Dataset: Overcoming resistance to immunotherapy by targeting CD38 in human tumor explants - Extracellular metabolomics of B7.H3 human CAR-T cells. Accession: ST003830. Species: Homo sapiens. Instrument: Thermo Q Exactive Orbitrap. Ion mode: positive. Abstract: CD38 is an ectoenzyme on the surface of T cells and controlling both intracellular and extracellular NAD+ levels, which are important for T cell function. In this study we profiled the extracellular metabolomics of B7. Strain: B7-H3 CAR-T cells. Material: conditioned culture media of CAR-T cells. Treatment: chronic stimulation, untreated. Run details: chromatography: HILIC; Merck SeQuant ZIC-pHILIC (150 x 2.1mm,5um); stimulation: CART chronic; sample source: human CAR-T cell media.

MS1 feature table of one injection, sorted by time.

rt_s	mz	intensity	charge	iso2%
417	233.113	4.3e5	-	-
419	158.118	2.4e6	1	-
419	88.076	1.6e6	-	-
419	172.061	1.1e6	-	-
419	116.107	9.7e5	-	-
419	173.056	8.0e5	-	-
419	195.038	7.6e5	-	-
419	107.967	6.6e5	-	-
419	128.107	5.0e5	-	-
419	241.118	4.4e5	-	-
419	84.081	4.1e5	-	-
419	125.107	3.8e5	-	-
420	309.127	2.9e6	-	-
420	168.077	1.2e6	-	-
420	156.077	9.6e5	-	-
420	140.082	6.8e5	-	-
420	170.082	6.7e5	-	-
420	333.090	5.7e5	-	-
420	102.066	5.4e5	-	-
420	113.071	5.2e5	-	-
420	225.135	5.1e5	-	-
420	98.071	5.1e5	-	-
420	110.071	4.9e5	-	-
420	180.087	4.7e5	-	-
420	243.098	4.7e5	-	-
420	169.134	4.5e5	-	-
420	206.078	4.2e5	-	-
420	101.071	3.7e5	-	-
421	291.640	2.0e6	-	-
421	313.139	1.4e6	1	-
421	275.124	8.8e5	-	-
421	687.215	6.4e5	-	-
421	214.083	6.1e5	-	-
422	165.051	3.5e6	-	-
422	303.118	5.3e5	-	-
422	290.134	4.3e5	-	-
423	77.091	1.5e6	-	-
423	155.082	1.3e6	-	-
423	167.049	5.3e5	-	-
423	413.142	5.1e5	-	-
423	300.645	4.0e5	-	-
424	245.124	2.5e6	1	-
424	367.150	2.4e6	1	-
424	219.098	2.3e6	1	-
424	116.071	1.8e6	-	-
424	227.103	1.5e6	1	-
424	328.160	6.1e5	-	-
424	263.146	5.9e5	-	-
424	344.181	4.2e5	-	-
426	356.218	7.1e5	1	-
426	201.040	6.9e5	-	-
426	241.080	5.9e5	-	-
426	166.052	4.7e5	-	-
426	258.991	4.7e5	-	-
427	143.082	2.0e6	-	-
427	216.123	1.1e6	-	-
427	181.053	7.8e5	-	-
427	292.142	6.3e5	-	-
427	187.144	4.3e5	-	-
427	239.106	4.2e5	-	-
427	420.123	4.1e5	-	-
428	174.014	2.5e6	-	-
428	302.121	2.3e6	-	-
428	244.118	1.2e6	-	-
428	398.141	1.1e6	1	-
428	325.038	6.3e5	-	-
428	142.134	5.7e5	-	-
428	384.113	5.6e5	-	-
428	215.040	3.6e5	-	-
429	141.066	2.8e6	-	-
429	118.081	2.6e6	-	-
429	192.074	2.1e6	-	-
429	253.067	8.7e5	-	-
429	303.056	8.6e5	-	-
429	410.104	8.6e5	-	-
429	341.083	7.5e5	-	-
429	169.059	6.1e5	-	-
429	140.068	5.6e5	-	-
429	152.032	5.2e5	-	-
429	145.097	5.0e5	-	-
429	539.148	4.9e5	-	-
429	234.134	4.7e5	-	-
429	286.033	4.4e5	-	-
429	311.146	4.4e5	-	-
429	72.079	4.1e5	-	-
429	180.066	3.7e5	-	-
430	117.074	3.4e6	-	-
430	119.016	1.9e6	-	-
430	144.066	8.6e5	-	-
430	198.076	7.6e5	-	-
430	160.097	7.6e5	-	-
430	289.090	7.6e5	-	-
430	72.083	6.2e5	-	-
430	162.076	5.9e5	-	-
430	136.043	5.6e5	-	-
430	187.071	5.5e5	-	-
430	358.125	3.8e5	-	-
430	174.087	3.7e5	-	-
430	192.087	3.4e5	-	-
431	201.087	2.0e6	1	-
431	109.040	1.3e6	-	-
431	129.066	1.2e6	-	-
431	395.097	1.2e6	-	-
431	256.093	1.1e6	-	-
431	231.111	9.9e5	-	-
431	227.114	9.0e5	-	-
431	259.092	8.6e5	-	-
431	397.093	6.9e5	-	-
431	216.098	5.1e5	-	-
431	260.124	4.9e5	-	-
431	189.087	4.8e5	-	-
431	284.113	4.6e5	-	-
431	347.091	4.3e5	-	-
431	258.108	4.2e5	-	-
431	344.134	4.0e5	-	-
431	369.111	3.6e5	-	-
432	171.090	2.9e6	-	-
432	353.118	2.8e6	-	-
432	119.083	2.4e6	-	-
432	180.069	2.0e6	-	-
432	109.076	1.9e6	-	-
432	198.088	1.8e6	-	-
432	159.113	1.8e6	-	-
432	112.087	1.8e6	-	-
432	163.042	1.8e6	-	-
432	84.044	1.8e6	-	-
432	183.077	1.3e6	-	-
432	295.129	1.3e6	-	-
432	126.103	1.1e6	-	-
432	283.117	1.1e6	-	-
432	147.076	1.1e6	-	-
432	160.043	8.7e5	-	-
432	257.077	8.2e5	-	-
432	242.113	7.6e5	-	-
432	154.050	6.3e5	-	-
432	161.092	4.3e5	-	-
432	184.072	4.3e5	-	-
432	205.082	4.0e5	-	-
432	152.082	3.9e5	-	-
434	170.117	2.0e6	1	-
434	96.081	2.0e6	-	-
434	267.123	9.5e5	-	-
434	321.056	8.7e5	-	-
434	123.097	8.0e5	-	-
434	303.082	6.8e5	-	-
434	224.039	4.7e5	-	-
434	402.212	4.7e5	-	-
434	140.054	3.7e5	-	-
434	332.078	3.7e5	-	-
435	239.064	1.4e6	-	-
435	181.061	1.2e6	-	-
435	194.048	7.4e5	-	-
435	194.067	6.5e5	-	-
435	80.050	5.8e5	-	-
435	118.101	5.7e5	-	-
435	214.107	4.7e5	-	-
436	117.068	2.5e6	-	-
436	146.081	1.5e6	-	-
436	151.050	1.1e6	-	-
436	169.061	6.7e5	-	-
436	213.087	6.2e5	-	-
436	215.103	5.6e5	-	-
436	336.176	3.4e5	-	-
436	88.039	3.4e5	-	-
437	102.055	2.8e6	-	-
437	245.150	2.6e6	1	-
437	300.105	1.5e6	-	-
437	242.102	1.2e6	-	-
437	73.077	7.1e5	-	-
437	382.097	6.8e5	-	-
437	103.039	5.7e5	-	-
438	116.036	1.9e6	-	-
438	117.077	1.3e6	-	-
438	85.028	4.6e5	-	-
438	169.097	3.7e5	-	-
438	142.086	3.6e5	-	-
441	310.113	6.4e5	-	-
441	187.108	5.8e5	-	-
441	215.139	4.0e5	-	-
442	75.076	3.1e6	-	-
442	116.084	2.3e6	-	-
442	160.035	9.5e5	-	-
442	221.092	8.2e5	-	-
442	146.118	4.2e5	-	-
443	121.081	2.9e6	-	-
443	157.097	2.7e6	-	-
443	368.167	5.2e5	-	-
443	200.201	3.5e5	-	-
444	229.082	3.5e6	-	-
444	231.076	6.6e5	-	-
444	121.088	5.2e5	-	-
445	231.134	9.2e5	-	-
446	116.096	5.6e5	-	-
446	116.046	4.9e5	-	-
447	116.064	3.0e6	-	-
447	122.081	1.7e6	-	-
447	126.092	5.2e5	-	-
447	186.149	4.3e5	-	-
449	304.103	1.2e6	-	-
449	160.097	9.4e5	-	-
